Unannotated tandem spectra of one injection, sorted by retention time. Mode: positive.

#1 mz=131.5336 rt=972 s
mass <- c(79.000, 88.005, 97.010, 101.041, 111.021, 115.964, 116.972)
RelativeIntensity <- c(35, 100, 13, 4, 8, 13, 5)

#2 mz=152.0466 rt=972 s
mass <- c(69.994, 79.000, 88.005, 91.009, 97.010, 100.014, 111.021, 115.964, 116.972, 133.975, 138.980)
RelativeIntensity <- c(4, 18, 100, 3, 13, 8, 71, 12, 3, 8, 10)

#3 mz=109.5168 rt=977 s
mass <- c(68.050, 70.066, 72.938, 77.999, 79.000, 87.005, 88.005, 97.010)
RelativeIntensity <- c(4, 9, 3, 100, 11, 69, 41, 4)

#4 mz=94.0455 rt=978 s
mass <- c(62.024, 71.030, 94.046)
RelativeIntensity <- c(43, 100, 5)

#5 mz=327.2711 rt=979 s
mass <- c(77.006, 95.016, 117.037, 118.032, 131.052, 234.901, 252.147, 262.895, 266.205, 309.261, 327.271)
RelativeIntensity <- c(60, 76, 9, 9, 7, 8, 7, 9, 8, 6, 100)

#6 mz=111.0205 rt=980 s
mass <- c(70.066, 77.999, 79.000, 88.005, 97.010)
RelativeIntensity <- c(19, 4, 23, 100, 12)

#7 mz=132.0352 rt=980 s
mass <- c(79.000, 79.997, 88.005, 89.003, 91.009, 97.010, 98.008, 100.014, 111.021, 112.018, 115.964, 116.972, 117.960, 118.968)
RelativeIntensity <- c(17, 12, 100, 60, 3, 12, 7, 4, 12, 10, 10, 8, 5, 4)

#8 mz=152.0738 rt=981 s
mass <- c(69.994, 79.000, 88.005, 91.009, 97.010, 100.014, 111.021, 115.964, 133.975, 138.980)
RelativeIntensity <- c(4, 25, 100, 5, 13, 10, 73, 13, 9, 10)

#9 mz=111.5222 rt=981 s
mass <- c(70.066, 79.000, 79.997, 88.005, 89.003, 91.007, 95.061, 97.010, 98.008, 100.012)
RelativeIntensity <- c(33, 19, 10, 100, 64, 4, 4, 14, 11, 4)

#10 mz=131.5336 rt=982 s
mass <- c(79.000, 88.005, 97.010, 111.020, 115.965, 116.972)
RelativeIntensity <- c(28, 100, 6, 9, 16, 4)

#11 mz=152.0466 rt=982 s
mass <- c(69.994, 79.000, 88.005, 91.009, 97.010, 100.014, 111.021, 115.964, 116.972, 133.975, 138.980)
RelativeIntensity <- c(4, 24, 100, 3, 14, 7, 75, 13, 3, 9, 9)

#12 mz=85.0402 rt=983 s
mass <- c(57.046, 58.029, 58.066, 68.050, 85.040)
RelativeIntensity <- c(7, 34, 66, 100, 53)

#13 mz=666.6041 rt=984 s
mass <- c(137.009, 153.004, 155.019, 162.040, 171.014, 178.035, 184.074, 194.030, 389.291, 391.306, 407.301, 414.322, 643.587)
RelativeIntensity <- c(17, 40, 25, 3, 100, 3, 10, 10, 4, 28, 4, 4, 28)

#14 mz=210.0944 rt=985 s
mass <- c(60.028, 72.045, 73.048, 96.996, 117.960, 120.048, 121.047, 121.052, 125.896, 138.058, 139.057, 165.073, 168.982, 174.079, 192.069, 192.087, 193.072, 210.098)
RelativeIntensity <- c(5, 60, 24, 7, 6, 21, 17, 7, 7, 15, 14, 7, 6, 53, 5, 25, 93, 100)

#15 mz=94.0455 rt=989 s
mass <- c(62.025, 70.088, 71.030)
RelativeIntensity <- c(47, 6, 100)

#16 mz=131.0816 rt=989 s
mass <- c(79.000, 88.005, 97.010, 111.021, 115.964)
RelativeIntensity <- c(26, 100, 16, 13, 16)

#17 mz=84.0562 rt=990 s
mass <- c(50.899, 56.050, 57.054, 84.056)
RelativeIntensity <- c(4, 88, 87, 100)

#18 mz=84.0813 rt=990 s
mass <- c(52.054, 56.050, 57.054, 74.059)
RelativeIntensity <- c(4, 100, 97, 3)

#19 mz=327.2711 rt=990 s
mass <- c(50.967, 77.006, 79.985, 89.060, 95.016, 117.037, 118.032, 126.168, 127.130, 133.086, 145.068, 165.962, 172.050, 209.084, 209.827, 217.866, 249.258, 327.271)
RelativeIntensity <- c(5, 42, 5, 22, 60, 6, 12, 5, 5, 15, 5, 5, 6, 5, 7, 8, 6, 100)

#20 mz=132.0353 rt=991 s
mass <- c(70.992, 79.000, 79.997, 88.005, 89.003, 97.010, 98.008, 100.014, 111.021, 112.018, 115.964, 116.972, 117.960)
RelativeIntensity <- c(4, 23, 17, 100, 75, 13, 9, 6, 17, 13, 14, 7, 10)

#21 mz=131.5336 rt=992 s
mass <- c(79.000, 85.993, 88.005, 97.010, 97.054, 111.021, 115.964, 116.972)
RelativeIntensity <- c(32, 3, 100, 11, 3, 16, 19, 6)

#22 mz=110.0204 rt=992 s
mass <- c(68.994, 77.999, 87.005)
RelativeIntensity <- c(3, 100, 68)

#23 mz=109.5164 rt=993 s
mass <- c(69.045, 70.066, 72.938, 77.999, 79.000, 87.005, 88.005)
RelativeIntensity <- c(5, 5, 4, 100, 5, 82, 34)

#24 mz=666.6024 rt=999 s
mass <- c(121.014, 137.009, 153.004, 155.019, 171.014, 178.035, 194.030, 221.843, 389.291, 391.306, 414.320, 643.587)
RelativeIntensity <- c(7, 21, 40, 22, 100, 5, 7, 3, 4, 32, 3, 27)

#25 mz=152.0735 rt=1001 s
mass <- c(69.994, 79.000, 88.005, 91.009, 97.010, 100.014, 111.021, 115.964, 133.975, 138.980, 152.074)
RelativeIntensity <- c(3, 23, 100, 4, 12, 11, 74, 13, 9, 9, 3)

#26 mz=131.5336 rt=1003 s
mass <- c(53.913, 54.941, 79.000, 88.005, 97.010, 100.014, 111.021, 115.964, 116.972)
RelativeIntensity <- c(4, 3, 21, 100, 11, 3, 9, 14, 4)

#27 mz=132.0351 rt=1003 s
mass <- c(79.000, 79.997, 88.005, 89.003, 91.009, 97.010, 98.008, 100.014, 111.021, 112.018, 115.964, 116.972, 117.960, 118.968)
RelativeIntensity <- c(17, 9, 100, 53, 4, 13, 16, 10, 23, 12, 13, 8, 7, 4)

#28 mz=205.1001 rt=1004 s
mass <- c(56.076, 72.938, 85.077, 113.964, 131.974, 135.168, 138.136, 149.077, 154.990, 160.140, 162.993, 187.090, 205.100)
RelativeIntensity <- c(3, 2, 4, 49, 10, 2, 2, 2, 11, 3, 4, 3, 100)

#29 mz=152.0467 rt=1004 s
mass <- c(79.000, 88.005, 91.009, 97.010, 100.014, 111.021, 115.964, 116.972, 133.975, 138.980)
RelativeIntensity <- c(22, 100, 4, 12, 9, 80, 12, 3, 8, 10)

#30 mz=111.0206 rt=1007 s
mass <- c(50.917, 67.991, 68.050, 70.066, 77.999, 79.000, 84.081, 88.005, 97.010)
RelativeIntensity <- c(4, 3, 5, 41, 8, 29, 4, 100, 8)

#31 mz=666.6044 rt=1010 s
mass <- c(121.014, 137.009, 153.004, 155.019, 171.014, 178.035, 194.030, 389.291, 391.306, 414.321, 643.588)
RelativeIntensity <- c(4, 16, 34, 26, 100, 5, 8, 6, 25, 4, 26)

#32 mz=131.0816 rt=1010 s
mass <- c(79.000, 82.053, 88.005, 97.010, 111.021, 115.965, 116.972)
RelativeIntensity <- c(25, 6, 100, 12, 8, 15, 5)

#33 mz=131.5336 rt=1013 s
mass <- c(78.999, 88.005, 97.010, 111.021, 115.964, 116.972)
RelativeIntensity <- c(25, 100, 12, 6, 14, 4)

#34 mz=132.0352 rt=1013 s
mass <- c(79.000, 79.997, 82.053, 88.005, 89.003, 97.010, 98.008, 100.014, 111.021, 112.018, 115.964, 116.972, 117.960)
RelativeIntensity <- c(14, 11, 4, 100, 75, 11, 10, 10, 22, 20, 16, 9, 7)

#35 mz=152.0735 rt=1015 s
mass <- c(69.994, 79.000, 88.005, 91.009, 97.010, 100.014, 111.021, 115.964, 116.972, 133.975, 138.980, 152.074)
RelativeIntensity <- c(4, 23, 100, 4, 13, 11, 79, 13, 3, 9, 9, 4)

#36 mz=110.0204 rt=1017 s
mass <- c(68.050, 69.045, 72.938, 77.999, 87.005)
RelativeIntensity <- c(5, 7, 3, 100, 76)

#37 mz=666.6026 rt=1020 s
mass <- c(121.014, 137.008, 153.003, 155.019, 171.014, 194.030, 391.306, 407.301, 414.322, 473.656, 522.192, 625.575, 643.586)
RelativeIntensity <- c(6, 19, 43, 25, 100, 4, 29, 4, 5, 3, 3, 4, 25)

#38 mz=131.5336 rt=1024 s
mass <- c(73.067, 78.999, 88.005, 97.010, 111.021, 115.964, 116.972, 127.865)
RelativeIntensity <- c(3, 23, 100, 13, 14, 17, 5, 3)

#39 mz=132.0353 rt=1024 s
mass <- c(66.931, 79.000, 79.997, 82.053, 88.005, 89.003, 97.010, 98.008, 100.014, 109.016, 111.021, 112.018, 115.964, 116.972, 117.960, 118.968)
RelativeIntensity <- c(3, 11, 7, 6, 100, 65, 16, 13, 11, 3, 14, 18, 12, 11, 9, 5)

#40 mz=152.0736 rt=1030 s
mass <- c(79.000, 88.005, 91.009, 97.010, 100.014, 109.076, 111.021, 111.092, 115.964, 116.972, 133.975, 138.980, 152.074)
RelativeIntensity <- c(21, 100, 3, 14, 7, 4, 79, 4, 11, 4, 8, 8, 5)

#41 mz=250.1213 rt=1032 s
mass <- c(78.938, 129.151, 191.085, 192.069, 222.126, 232.113, 233.095, 250.121)
RelativeIntensity <- c(5, 6, 6, 100, 7, 5, 10, 50)

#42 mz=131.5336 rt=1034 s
mass <- c(61.985, 68.010, 73.085, 79.000, 88.005, 97.010, 110.090, 111.021, 115.964)
RelativeIntensity <- c(4, 4, 4, 29, 100, 11, 4, 12, 13)

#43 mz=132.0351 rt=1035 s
mass <- c(59.950, 79.000, 79.997, 82.053, 83.048, 88.005, 89.002, 97.010, 98.008, 109.015, 111.021, 112.018, 113.964, 115.964, 116.972, 117.960, 118.967, 127.901)
RelativeIntensity <- c(3, 18, 6, 5, 3, 100, 68, 22, 8, 6, 16, 12, 3, 13, 7, 11, 4, 4)

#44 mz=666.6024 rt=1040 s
mass <- c(121.014, 137.008, 153.003, 155.019, 171.014, 178.034, 194.029, 221.934, 391.306, 414.322, 625.576, 643.587)
RelativeIntensity <- c(4, 20, 43, 24, 100, 3, 11, 3, 36, 3, 4, 33)

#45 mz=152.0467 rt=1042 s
mass <- c(69.994, 79.000, 88.005, 91.009, 97.010, 100.014, 109.076, 111.021, 111.092, 115.964, 116.972, 133.975, 138.980, 139.988)
RelativeIntensity <- c(4, 26, 100, 4, 12, 9, 4, 79, 5, 12, 4, 10, 8, 3)

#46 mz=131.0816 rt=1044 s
mass <- c(57.037, 79.000, 88.005, 97.010, 99.010, 111.021, 115.964, 131.081)
RelativeIntensity <- c(4, 25, 100, 10, 7, 6, 12, 3)

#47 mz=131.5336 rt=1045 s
mass <- c(78.999, 88.005, 97.010, 115.964)
RelativeIntensity <- c(30, 100, 8, 19)

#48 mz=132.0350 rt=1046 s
mass <- c(79.000, 79.997, 82.053, 88.005, 89.003, 91.009, 95.127, 97.010, 98.008, 100.014, 111.021, 112.018, 113.964, 115.964, 116.972, 117.960)
RelativeIntensity <- c(15, 9, 5, 100, 71, 4, 3, 11, 14, 7, 14, 13, 4, 14, 7, 11)

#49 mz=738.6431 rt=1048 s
mass <- c(73.047, 193.053, 209.048, 211.063, 461.330, 463.346, 715.628)
RelativeIntensity <- c(4, 7, 100, 4, 26, 3, 20)

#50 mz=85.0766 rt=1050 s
mass <- c(56.050, 58.029, 58.066, 68.050, 85.077)
RelativeIntensity <- c(3, 4, 14, 15, 100)

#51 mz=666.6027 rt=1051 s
mass <- c(121.014, 137.009, 153.003, 155.019, 171.014, 178.036, 194.030, 389.290, 391.306, 407.300, 414.322, 625.579, 643.587)
RelativeIntensity <- c(4, 18, 39, 26, 100, 3, 10, 3, 37, 4, 6, 4, 37)

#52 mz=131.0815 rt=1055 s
mass <- c(59.061, 79.000, 88.005, 97.010, 111.021, 115.965, 116.972)
RelativeIntensity <- c(4, 30, 100, 5, 7, 17, 5)

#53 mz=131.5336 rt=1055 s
mass <- c(79.000, 88.005, 97.010, 109.910, 111.021, 115.964)
RelativeIntensity <- c(27, 100, 7, 3, 6, 12)

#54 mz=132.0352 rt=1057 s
mass <- c(78.999, 79.997, 88.005, 89.002, 97.010, 98.008, 100.014, 111.020, 112.018, 115.964, 116.972, 117.960)
RelativeIntensity <- c(16, 10, 100, 62, 12, 9, 8, 18, 12, 16, 6, 9)

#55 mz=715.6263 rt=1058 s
mass <- c(73.047, 193.053, 209.048, 211.063, 461.329, 463.345, 715.627)
RelativeIntensity <- c(3, 8, 100, 3, 29, 3, 27)

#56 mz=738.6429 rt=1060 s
mass <- c(193.053, 209.048, 211.063, 461.329, 715.627)
RelativeIntensity <- c(6, 100, 4, 26, 22)

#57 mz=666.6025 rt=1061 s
mass <- c(121.014, 137.008, 153.003, 155.019, 171.014, 178.035, 194.030, 389.289, 391.306, 414.322, 625.576, 643.587)
RelativeIntensity <- c(6, 18, 45, 23, 100, 5, 9, 3, 33, 5, 3, 31)

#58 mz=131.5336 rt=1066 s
mass <- c(55.072, 79.000, 88.005, 97.010, 111.020, 115.964, 116.972)
RelativeIntensity <- c(5, 36, 100, 14, 6, 12, 5)

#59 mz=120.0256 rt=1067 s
mass <- c(51.046, 53.026, 79.030, 80.037, 90.922, 93.045, 98.081, 101.058, 113.964)
RelativeIntensity <- c(42, 44, 100, 42, 40, 99, 42, 42, 48)

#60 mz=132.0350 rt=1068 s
mass <- c(69.994, 79.000, 79.997, 88.005, 89.002, 91.009, 97.010, 98.008, 100.014, 106.866, 111.021, 112.018, 115.964, 116.972, 117.960, 130.027)
RelativeIntensity <- c(4, 20, 14, 100, 90, 4, 23, 12, 10, 4, 15, 12, 12, 7, 11, 3)

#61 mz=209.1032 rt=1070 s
mass <- c(72.045, 78.985, 96.996, 117.960, 120.048, 138.058, 145.079, 146.063, 150.022, 163.098, 164.074, 173.074, 181.100, 191.085, 192.069)
RelativeIntensity <- c(46, 3, 8, 4, 24, 21, 4, 5, 5, 5, 8, 55, 6, 24, 100)

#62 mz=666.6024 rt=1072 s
mass <- c(137.008, 153.003, 155.019, 171.014, 178.035, 194.030, 389.291, 391.306, 414.322, 643.587)
RelativeIntensity <- c(15, 40, 27, 100, 5, 8, 3, 33, 5, 35)

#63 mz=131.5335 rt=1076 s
mass <- c(79.000, 88.005, 97.010, 111.020, 115.964)
RelativeIntensity <- c(25, 100, 7, 10, 18)

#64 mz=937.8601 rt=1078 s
mass <- c(179.001, 180.981, 194.996, 196.975, 197.012, 198.991, 210.991, 213.007, 214.986, 229.002, 230.981, 232.997, 236.023, 247.012, 252.017, 435.277, 449.294, 937.862)
RelativeIntensity <- c(7, 5, 14, 11, 28, 14, 17, 33, 43, 86, 9, 7, 5, 10, 7, 5, 6, 100)

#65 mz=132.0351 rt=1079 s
mass <- c(78.999, 79.997, 88.005, 89.002, 91.009, 97.010, 98.007, 100.014, 111.021, 112.018, 115.964, 116.972, 117.960, 120.132)
RelativeIntensity <- c(21, 13, 100, 80, 3, 18, 11, 9, 23, 19, 19, 7, 8, 4)

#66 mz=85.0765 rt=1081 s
mass <- c(58.066, 68.050, 85.077)
RelativeIntensity <- c(9, 18, 100)

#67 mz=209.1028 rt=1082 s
mass <- c(72.045, 78.985, 96.996, 117.960, 120.048, 138.058, 145.079, 146.063, 150.022, 163.098, 164.074, 164.082, 173.074, 181.100, 191.085, 192.069)
RelativeIntensity <- c(50, 3, 8, 3, 25, 21, 4, 5, 4, 9, 8, 4, 58, 7, 25, 100)

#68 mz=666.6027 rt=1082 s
mass <- c(121.014, 137.008, 153.003, 155.019, 171.014, 178.035, 194.030, 389.290, 391.306, 414.322, 625.574, 643.587)
RelativeIntensity <- c(5, 21, 45, 22, 100, 5, 10, 4, 32, 4, 4, 27)

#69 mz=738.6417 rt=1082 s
mass <- c(73.047, 193.053, 209.048, 461.329, 463.345, 715.627)
RelativeIntensity <- c(3, 8, 100, 26, 3, 21)

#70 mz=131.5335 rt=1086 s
mass <- c(76.030, 79.000, 82.931, 88.005, 97.010, 104.025, 109.052, 111.021, 115.965, 116.972)
RelativeIntensity <- c(5, 29, 6, 100, 19, 6, 5, 11, 10, 8)

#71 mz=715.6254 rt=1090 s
mass <- c(193.053, 209.048, 461.330, 463.344, 715.627)
RelativeIntensity <- c(6, 100, 20, 4, 24)

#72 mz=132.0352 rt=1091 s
mass <- c(79.000, 79.997, 88.005, 89.002, 91.009, 97.010, 98.008, 100.014, 105.045, 106.985, 111.021, 112.018, 115.964, 116.972, 117.960, 118.968)
RelativeIntensity <- c(20, 20, 100, 64, 6, 14, 13, 7, 5, 3, 18, 10, 15, 7, 8, 3)

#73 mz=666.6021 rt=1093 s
mass <- c(121.014, 137.009, 153.003, 155.019, 171.014, 178.035, 194.030, 389.288, 391.306, 414.321, 625.578, 643.587)
RelativeIntensity <- c(5, 16, 38, 20, 100, 4, 8, 3, 30, 5, 3, 29)

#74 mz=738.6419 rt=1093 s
mass <- c(73.047, 193.053, 209.048, 211.064, 461.329, 715.627)
RelativeIntensity <- c(4, 7, 100, 3, 24, 19)

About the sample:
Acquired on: Q Exactive
Run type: blank
Method: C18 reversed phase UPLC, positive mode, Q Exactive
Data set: Massive Cotton pos gutcontent faeces
